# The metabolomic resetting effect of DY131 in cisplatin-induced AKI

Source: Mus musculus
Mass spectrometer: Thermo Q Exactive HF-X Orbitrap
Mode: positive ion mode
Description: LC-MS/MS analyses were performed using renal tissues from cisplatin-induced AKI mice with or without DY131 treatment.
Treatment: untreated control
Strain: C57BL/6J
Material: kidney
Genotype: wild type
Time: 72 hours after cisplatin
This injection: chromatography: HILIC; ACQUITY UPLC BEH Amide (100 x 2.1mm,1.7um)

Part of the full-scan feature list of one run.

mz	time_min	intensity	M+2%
103.0	6.24	3.4e5	-
261.1	6.26	2.4e5	-
198.1	6.28	2.6e5	-
74.1	6.28	7.0e4	-
230.1	6.29	2.1e5	-
190.1	6.31	2.5e5	-
126.1	6.31	1.4e5	-
152.1	6.31	6.3e4	-
159.1	6.31	5.9e4	-
237.2	6.31	5.3e4	-
85.0	6.31	5.1e4	-
139.1	6.31	4.4e4	-
86.1	6.32	1.8e5	-
227.1	6.32	5.3e4	-
81.0	6.32	2.7e4	-
288.1	6.34	1.5e5	-
218.1	6.34	9.2e4	-
325.1	6.34	3.8e4	-
322.1	6.34	3.7e4	-
310.1	6.34	3.2e4	-
226.2	6.35	6.6e4	-
234.1	6.35	5.4e4	-
201.1	6.35	5.0e4	-
362.2	6.37	2.1e5	-
137.1	6.37	1.1e5	-
260.1	6.37	1.0e5	-
212.1	6.37	8.8e4	-
288.3	6.37	5.1e4	-
173.1	6.37	4.9e4	-
274.2	6.37	3.9e4	-
332.2	6.38	5.5e4	-
143.1	6.38	4.8e4	-
178.1	6.38	3.6e4	-
183.1	6.38	2.4e4	-
217.1	6.38	2.1e4	-
186.1	6.38	1.8e4	-
76.0	6.40	3.3e5	-
199.1	6.40	2.5e5	-
197.1	6.40	1.7e5	-
243.1	6.40	1.3e5	-
267.1	6.40	9.2e4	-
214.1	6.40	8.7e4	-
139.1	6.40	7.7e4	-
213.1	6.40	5.6e4	-
234.1	6.40	5.2e4	-
367.1	6.40	5.0e4	-
433.1	6.40	3.7e4	-
310.2	6.40	3.6e4	-
176.1	6.42	3.2e5	-
508.3	6.42	2.6e5	-
156.1	6.42	1.6e5	-
278.1	6.42	1.3e5	-
302.1	6.42	1.2e5	-
294.1	6.42	5.5e4	-
236.1	6.42	3.8e4	-
73.0	6.42	1.3e4	-
119.1	6.43	1.4e5	-
359.1	6.43	1.1e5	-
168.1	6.43	1.1e5	-
80.0	6.43	6.9e4	-
289.1	6.43	5.9e4	-
430.2	6.43	4.4e4	-
386.1	6.43	3.4e4	-
246.1	6.45	2.8e5	-
165.1	6.45	2.0e5	-
365.1	6.45	1.8e5	-
272.1	6.45	3.2e4	-
195.1	6.45	2.2e4	-
288.2	6.46	1.2e5	-
181.2	6.46	3.1e4	-
279.1	6.48	1.7e5	-
220.1	6.48	1.3e5	-
150.0	6.48	8.4e4	-
226.2	6.48	8.0e4	-
142.1	6.48	3.6e4	-
177.1	6.48	2.7e4	-
352.1	6.48	2.4e4	-
323.1	6.48	2.0e4	-
406.1	6.49	3.2e5	-
422.1	6.49	1.3e5	-
260.1	6.49	1.2e5	-
215.1	6.49	6.8e4	-
375.1	6.49	5.7e4	-
210.0	6.49	1.9e4	-
160.1	6.51	3.2e5	-
188.0	6.51	1.2e5	-
204.1	6.51	5.2e4	-
138.1	6.51	3.2e4	-
206.1	6.53	9.4e4	-
194.1	6.53	5.9e4	-
322.2	6.53	2.5e4	-
359.2	6.54	3.0e5	-
302.2	6.54	1.5e5	-
282.1	6.54	5.3e4	-
240.1	6.54	3.9e4	-
141.1	6.56	1.8e5	-
95.1	6.56	1.6e5	-
301.2	6.56	3.6e4	-
258.1	6.57	2.9e5	-
231.2	6.57	2.1e5	-
189.1	6.57	5.3e4	-
310.2	6.57	4.2e4	-
402.1	6.57	3.0e4	-
203.1	6.59	3.1e5	-
214.1	6.59	2.8e5	-
208.2	6.59	2.8e5	-
151.0	6.59	2.3e5	-
259.1	6.59	1.7e5	-
359.1	6.59	1.6e5	-
207.0	6.59	1.3e5	-
527.1	6.59	1.3e5	-
315.1	6.59	1.2e5	-
152.0	6.59	1.2e5	-
331.1	6.59	1.0e5	-
273.1	6.59	9.4e4	-
113.1	6.59	9.1e4	-
332.2	6.59	8.6e4	-
358.2	6.59	8.6e4	-
140.1	6.59	6.7e4	-
256.3	6.59	5.7e4	-
94.1	6.59	5.1e4	-
167.1	6.59	4.6e4	-
353.1	6.59	4.2e4	-
337.1	6.59	3.7e4	-
180.1	6.59	3.4e4	-
446.1	6.59	3.1e4	-
220.1	6.60	3.1e5	-
236.1	6.60	2.9e5	-
145.1	6.60	2.1e5	-
213.1	6.60	1.0e5	-
234.1	6.60	6.7e4	-
238.1	6.60	3.4e4	-
199.0	6.62	2.3e5	-
243.1	6.62	1.2e5	-
182.1	6.64	1.9e5	-
141.1	6.64	1.7e5	-
158.1	6.64	3.1e4	-
205.1	6.65	2.6e5	-
262.1	6.65	2.4e5	-
200.1	6.65	2.2e5	-
314.2	6.65	1.8e5	-
227.1	6.65	1.6e5	-
247.1	6.65	1.6e5	-
270.1	6.65	1.0e5	-
143.1	6.65	5.8e4	-
239.1	6.65	4.7e4	-
365.1	6.65	2.6e4	-
275.2	6.67	3.2e5	-
187.1	6.67	1.3e5	-
157.1	6.67	1.0e5	-
155.0	6.67	9.9e4	-
307.0	6.67	2.8e4	-
341.1	6.68	2.9e5	-
302.2	6.68	2.5e5	-
225.2	6.68	8.8e4	-
198.1	6.68	7.1e4	-
318.2	6.68	6.4e4	-
218.1	6.70	2.8e5	-
175.1	6.70	1.8e5	-
115.1	6.70	1.3e5	-
288.3	6.70	6.7e4	-
360.2	6.70	6.0e4	-
194.2	6.70	4.8e4	-
144.1	6.70	4.3e4	-
289.1	6.71	1.6e5	-
186.1	6.71	1.6e5	-
97.1	6.71	1.3e5	-
153.1	6.71	1.0e5	-
311.1	6.71	9.8e4	-
109.1	6.71	6.8e4	-
173.1	6.73	3.2e5	-
208.2	6.73	2.7e5	-
127.1	6.73	1.6e5	-
483.2	6.77	3.6e5	-
99.0	6.77	3.6e5	-
140.0	6.77	2.4e5	-
77.1	6.77	6.2e4	-
166.0	6.79	3.3e5	-
86.1	6.79	3.1e5	-
501.2	6.79	2.2e5	-
302.2	6.83	3.2e5	-
219.0	6.85	2.4e5	-
269.1	6.85	2.3e5	-
168.1	6.85	2.2e5	-
155.0	6.85	1.9e5	-
127.1	6.85	8.1e4	-
143.1	6.85	5.7e4	-
341.1	6.85	4.8e4	-
91.1	6.87	1.8e5	-
213.1	6.87	1.8e5	-
200.1	6.87	1.7e5	-
365.1	6.87	1.5e5	-
329.2	6.87	5.1e4	-
277.1	6.88	1.5e5	-
214.1	6.88	9.9e4	-
115.1	6.88	9.5e4	-
265.1	6.88	7.1e4	-
360.2	6.88	5.0e4	-
299.0	6.88	4.4e4	-
205.1	6.88	4.2e4	-
